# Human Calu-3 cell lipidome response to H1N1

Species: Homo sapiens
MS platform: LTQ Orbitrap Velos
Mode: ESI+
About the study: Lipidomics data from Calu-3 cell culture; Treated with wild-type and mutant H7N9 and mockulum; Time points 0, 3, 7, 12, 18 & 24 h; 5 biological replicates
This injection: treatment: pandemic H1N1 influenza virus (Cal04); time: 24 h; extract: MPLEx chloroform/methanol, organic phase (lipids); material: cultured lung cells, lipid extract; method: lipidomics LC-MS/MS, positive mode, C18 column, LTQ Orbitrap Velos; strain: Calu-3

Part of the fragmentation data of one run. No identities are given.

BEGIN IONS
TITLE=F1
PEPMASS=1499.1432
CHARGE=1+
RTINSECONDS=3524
606.562 26
721.813 13
734.930 15
746.558 100
747.698 96
752.956 13
771.841 14
778.665 13
779.757 17
1021.177 16
END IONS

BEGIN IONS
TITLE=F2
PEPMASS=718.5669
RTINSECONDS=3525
184.002 100
378.395 9
385.450 6
411.947 5
419.103 14
478.463 18
699.546 6
END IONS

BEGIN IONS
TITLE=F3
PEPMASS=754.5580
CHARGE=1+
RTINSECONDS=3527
361.299 19
362.274 29
363.296 13
390.273 13
392.281 69
393.297 100
394.340 49
613.628 21
735.661 23
736.627 30
END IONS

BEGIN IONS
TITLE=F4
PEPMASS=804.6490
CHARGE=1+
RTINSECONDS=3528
318.947 37
387.339 25
390.366 57
394.421 44
418.452 100
423.438 27
563.342 29
662.476 40
746.778 34
761.831 86
END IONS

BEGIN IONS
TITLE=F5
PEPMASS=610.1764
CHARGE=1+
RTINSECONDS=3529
149.043 16
221.082 29
239.092 12
281.048 15
285.007 26
299.059 17
355.066 100
400.980 12
415.032 10
418.991 6
END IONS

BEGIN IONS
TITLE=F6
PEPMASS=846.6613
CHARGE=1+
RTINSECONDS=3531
184.127 70
200.215 20
397.185 18
525.203 42
572.473 19
582.279 16
590.585 23
644.143 20
786.586 31
787.776 100
END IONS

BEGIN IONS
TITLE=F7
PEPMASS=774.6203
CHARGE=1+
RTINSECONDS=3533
184.003 100
185.009 27
186.021 13
633.610 5
651.586 5
731.535 35
END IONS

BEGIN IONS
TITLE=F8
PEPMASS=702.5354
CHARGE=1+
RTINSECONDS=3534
339.296 26
364.275 100
390.295 4
392.324 8
684.568 14
END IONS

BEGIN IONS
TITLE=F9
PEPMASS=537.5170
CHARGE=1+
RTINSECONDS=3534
99.110 10
127.114 19
141.137 17
155.148 21
169.192 32
207.187 7
225.145 50
239.177 16
281.313 100
297.320 54
END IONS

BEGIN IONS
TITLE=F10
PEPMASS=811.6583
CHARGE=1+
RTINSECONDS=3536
549.565 3
628.535 30
751.960 11
752.676 100
811.670 4
END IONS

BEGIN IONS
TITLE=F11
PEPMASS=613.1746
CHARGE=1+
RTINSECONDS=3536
149.043 39
221.081 41
222.082 29
285.006 30
286.007 32
287.003 29
355.066 35
356.066 89
357.063 99
358.064 100
END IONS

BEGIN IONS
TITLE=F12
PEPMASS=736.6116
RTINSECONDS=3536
146.980 4
184.071 100
185.075 23
186.075 10
294.313 4
295.316 5
END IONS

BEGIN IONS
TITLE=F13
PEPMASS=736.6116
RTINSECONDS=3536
184.199 9
328.929 6
355.730 6
432.094 4
449.489 7
590.731 100
591.426 9
612.513 64
613.691 6
628.862 6
END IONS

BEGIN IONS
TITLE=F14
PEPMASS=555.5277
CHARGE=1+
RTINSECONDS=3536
134.932 11
254.308 38
294.018 14
325.838 17
362.759 82
403.436 90
406.492 25
498.478 56
499.351 100
END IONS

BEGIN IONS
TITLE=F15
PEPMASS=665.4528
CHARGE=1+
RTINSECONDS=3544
439.194 4
440.202 14
441.205 17
495.261 14
496.264 70
497.267 100
552.324 24
553.328 59
609.391 12
665.453 4
END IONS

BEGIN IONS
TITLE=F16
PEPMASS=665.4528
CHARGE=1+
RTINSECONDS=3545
221.836 3
244.183 3
275.242 4
292.162 3
553.419 9
608.486 11
609.439 100
640.500 3
647.808 4
END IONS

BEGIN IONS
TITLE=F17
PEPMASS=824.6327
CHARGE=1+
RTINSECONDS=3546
184.002 100
185.065 28
186.086 6
640.648 3
641.393 5
671.895 3
765.644 3
806.480 5
END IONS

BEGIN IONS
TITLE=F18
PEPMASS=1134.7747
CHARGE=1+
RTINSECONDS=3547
464.416 29
588.565 20
620.213 18
630.827 28
768.658 55
792.822 23
906.564 22
942.515 28
970.942 23
1116.989 100
END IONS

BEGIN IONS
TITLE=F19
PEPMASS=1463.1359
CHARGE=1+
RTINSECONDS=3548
605.665 65
606.571 100
705.625 29
716.848 50
718.575 35
744.787 67
745.880 30
746.614 40
747.650 52
1404.033 23
END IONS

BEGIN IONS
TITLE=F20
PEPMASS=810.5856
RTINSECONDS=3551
146.980 82
184.071 90
467.247 3
605.543 36
627.524 100
751.516 66
810.589 41
END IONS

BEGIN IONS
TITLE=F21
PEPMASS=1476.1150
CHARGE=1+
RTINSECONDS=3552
184.071 100
407.885 6
547.548 5
602.591 6
812.650 6
1185.000 8
1190.915 6
1269.799 12
1298.484 18
1362.227 6
END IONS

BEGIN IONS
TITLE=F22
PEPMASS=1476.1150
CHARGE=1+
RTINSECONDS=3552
606.559 68
704.761 53
730.612 73
744.515 100
760.530 52
955.469 52
1174.564 53
1417.321 87
1443.920 54
1470.675 62
END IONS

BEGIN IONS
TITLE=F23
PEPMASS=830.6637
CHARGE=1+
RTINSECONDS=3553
184.045 63
250.786 41
352.743 43
489.263 100
490.352 56
491.139 53
492.276 75
548.562 47
771.541 56
779.451 43
END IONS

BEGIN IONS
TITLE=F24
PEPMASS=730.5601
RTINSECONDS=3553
184.071 100
337.269 29
338.273 53
339.277 26
340.288 19
341.294 8
365.300 11
366.305 21
367.308 13
589.548 28
END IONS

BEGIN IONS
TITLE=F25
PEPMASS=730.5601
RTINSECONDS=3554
152.817 66
402.365 47
430.381 31
523.370 41
569.338 35
622.240 51
633.435 100
667.856 61
673.575 34
707.311 84
END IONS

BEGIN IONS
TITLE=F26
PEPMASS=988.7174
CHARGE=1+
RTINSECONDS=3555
324.167 62
678.534 62
706.206 75
739.963 48
751.927 86
770.991 49
799.665 48
826.041 90
847.964 100
966.346 47
END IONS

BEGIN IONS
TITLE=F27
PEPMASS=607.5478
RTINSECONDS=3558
247.208 17
248.218 24
265.257 73
266.267 100
267.251 71
268.237 36
269.271 12
322.383 21
533.599 28
551.446 22
END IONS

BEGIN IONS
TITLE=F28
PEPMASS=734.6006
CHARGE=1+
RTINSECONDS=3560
183.114 4
184.082 100
185.106 5
294.227 32
295.357 3
448.235 5
479.348 5
588.624 7
612.021 4
END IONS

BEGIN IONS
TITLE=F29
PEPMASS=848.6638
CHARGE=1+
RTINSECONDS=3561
184.090 100
370.812 12
464.322 12
561.639 16
564.226 12
566.730 10
585.974 13
594.092 10
735.587 7
789.490 53
END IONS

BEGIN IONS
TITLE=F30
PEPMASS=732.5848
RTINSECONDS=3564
136.888 21
184.097 100
290.188 17
325.326 13
478.211 33
479.393 10
506.336 12
609.702 23
677.771 37
695.518 9
END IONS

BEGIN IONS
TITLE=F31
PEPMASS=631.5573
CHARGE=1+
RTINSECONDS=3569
135.093 7
149.162 7
247.257 14
265.247 75
275.306 22
293.283 100
321.325 18
349.347 47
557.585 41
613.695 9
END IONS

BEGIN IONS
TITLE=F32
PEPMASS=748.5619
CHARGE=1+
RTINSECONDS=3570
184.037 57
185.029 11
186.125 5
605.661 6
606.678 10
607.607 100
END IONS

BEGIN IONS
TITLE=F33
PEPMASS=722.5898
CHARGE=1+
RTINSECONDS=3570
184.071 100
185.075 24
186.075 11
END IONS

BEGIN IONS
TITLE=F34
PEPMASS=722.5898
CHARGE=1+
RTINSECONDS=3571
183.964 46
265.148 22
576.568 64
577.730 33
581.979 18
597.489 26
598.725 77
599.561 100
678.817 32
690.817 25
END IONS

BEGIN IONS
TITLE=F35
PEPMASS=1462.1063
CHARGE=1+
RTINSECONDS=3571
184.071 100
521.830 6
589.192 6
605.535 13
702.734 6
797.955 5
1263.632 5
1298.617 20
1364.260 6
END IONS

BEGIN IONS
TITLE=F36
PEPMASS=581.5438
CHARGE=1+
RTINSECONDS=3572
313.274 17
339.327 26
378.025 6
411.458 13
469.199 11
525.227 57
526.327 28
534.963 11
550.374 7
563.465 100
END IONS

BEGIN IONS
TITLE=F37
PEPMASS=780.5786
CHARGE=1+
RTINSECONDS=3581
232.867 25
318.924 31
376.336 37
470.363 41
497.334 27
600.890 54
618.753 80
721.816 100
762.543 26
774.131 66
END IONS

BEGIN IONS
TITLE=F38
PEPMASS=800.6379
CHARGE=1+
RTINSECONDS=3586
183.983 67
185.101 15
186.071 6
414.262 6
507.473 9
535.403 4
593.781 3
659.656 14
677.615 10
757.553 100
END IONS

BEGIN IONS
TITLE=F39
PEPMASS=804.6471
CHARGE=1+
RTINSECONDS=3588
184.065 18
320.249 20
392.396 100
413.391 43
418.358 34
445.052 17
446.465 83
651.701 22
666.757 13
786.731 19
END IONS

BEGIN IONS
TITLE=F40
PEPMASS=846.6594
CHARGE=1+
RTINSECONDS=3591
184.019 18
524.560 15
562.286 9
663.726 11
704.822 18
705.752 35
786.686 17
787.680 100
803.618 54
828.686 13
END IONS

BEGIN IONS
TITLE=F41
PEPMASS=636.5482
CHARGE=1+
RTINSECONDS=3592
382.101 29
413.301 27
534.749 30
538.166 33
555.399 23
559.271 25
564.283 40
580.281 62
593.439 61
618.766 100
END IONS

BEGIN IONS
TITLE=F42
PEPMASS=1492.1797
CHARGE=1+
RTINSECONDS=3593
720.631 29
734.644 9
745.883 11
746.614 100
747.648 12
760.604 16
772.622 43
773.615 10
786.631 7
929.769 8
END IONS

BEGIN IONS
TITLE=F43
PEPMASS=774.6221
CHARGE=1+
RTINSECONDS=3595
183.991 100
185.002 30
186.096 9
633.668 4
731.677 11
END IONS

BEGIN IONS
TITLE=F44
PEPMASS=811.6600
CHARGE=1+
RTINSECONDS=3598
184.073 39
502.505 6
594.694 9
629.551 28
631.711 8
645.515 8
752.581 17
753.577 100
769.663 6
794.865 10
END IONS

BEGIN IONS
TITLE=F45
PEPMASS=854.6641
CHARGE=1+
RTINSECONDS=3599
486.698 53
516.510 59
615.793 43
671.778 86
741.105 41
741.860 36
795.627 100
808.926 41
811.566 55
837.083 45
END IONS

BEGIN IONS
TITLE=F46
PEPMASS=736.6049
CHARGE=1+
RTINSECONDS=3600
184.071 100
185.075 22
186.075 8
266.281 11
294.312 27
END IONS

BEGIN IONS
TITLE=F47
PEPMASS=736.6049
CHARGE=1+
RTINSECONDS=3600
184.023 32
266.288 7
267.062 6
294.247 66
430.359 9
589.607 11
590.650 86
611.674 29
612.657 100
613.703 14
END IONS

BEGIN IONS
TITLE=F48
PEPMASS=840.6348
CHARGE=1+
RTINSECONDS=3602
184.021 100
393.229 7
490.670 10
650.001 6
717.435 27
742.575 6
780.913 10
781.730 27
797.315 6
822.800 18
END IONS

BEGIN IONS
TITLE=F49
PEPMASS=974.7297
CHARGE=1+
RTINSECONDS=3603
454.512 10
647.772 7
648.746 8
650.682 15
811.788 6
812.668 14
871.541 6
918.600 9
956.724 100
957.779 6
END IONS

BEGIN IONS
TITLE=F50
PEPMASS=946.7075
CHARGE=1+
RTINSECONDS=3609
492.740 35
622.661 63
719.860 33
804.516 38
855.340 43
886.658 41
887.728 60
891.709 56
928.650 100
932.454 43
END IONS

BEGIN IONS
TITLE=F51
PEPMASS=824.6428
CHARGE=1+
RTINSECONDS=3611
184.019 100
185.005 14
186.168 6
641.642 6
681.730 4
682.708 10
683.649 56
765.669 22
806.730 5
END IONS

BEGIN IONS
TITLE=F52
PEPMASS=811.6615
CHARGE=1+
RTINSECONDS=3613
183.987 7
628.673 12
631.650 5
649.968 11
752.484 100
753.506 3
782.583 3
793.759 7
END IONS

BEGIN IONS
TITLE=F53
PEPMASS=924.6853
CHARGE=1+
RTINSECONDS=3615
441.474 42
582.344 94
606.859 69
656.695 57
730.657 100
747.574 69
757.214 53
850.572 83
865.599 81
905.738 47
END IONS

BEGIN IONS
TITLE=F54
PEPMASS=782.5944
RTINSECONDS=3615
146.980 37
184.071 61
392.320 3
418.335 4
419.338 4
577.553 29
599.475 11
599.551 10
723.523 100
782.594 28
END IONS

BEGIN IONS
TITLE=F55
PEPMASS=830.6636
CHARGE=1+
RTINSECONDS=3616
99.043 7
184.071 100
185.075 6
338.339 3
563.045 9
606.087 7
END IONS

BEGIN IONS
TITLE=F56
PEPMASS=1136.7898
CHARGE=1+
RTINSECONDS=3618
498.493 68
556.373 40
650.723 67
651.688 40
836.650 48
856.354 47
974.809 100
1078.809 53
1118.846 75
1119.895 48
END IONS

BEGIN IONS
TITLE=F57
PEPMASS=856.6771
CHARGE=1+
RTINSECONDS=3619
184.114 100
491.461 51
565.824 56
658.681 57
714.495 75
749.512 50
793.724 46
800.618 65
828.140 44
838.766 62
END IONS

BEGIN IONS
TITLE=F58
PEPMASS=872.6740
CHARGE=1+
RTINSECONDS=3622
184.034 18
464.466 28
490.392 26
563.604 17
687.634 31
731.787 28
812.661 24
813.705 100
829.706 21
854.998 19
END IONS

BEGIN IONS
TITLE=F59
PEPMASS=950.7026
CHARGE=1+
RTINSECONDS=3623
493.354 23
609.652 24
633.870 20
756.445 17
768.621 55
827.575 100
867.903 24
891.864 34
932.851 78
934.703 24
END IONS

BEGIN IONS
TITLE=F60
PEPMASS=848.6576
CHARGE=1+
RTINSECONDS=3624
184.027 100
506.408 5
548.491 4
665.776 4
707.464 9
750.615 3
788.447 5
789.615 17
790.570 4
830.827 3
END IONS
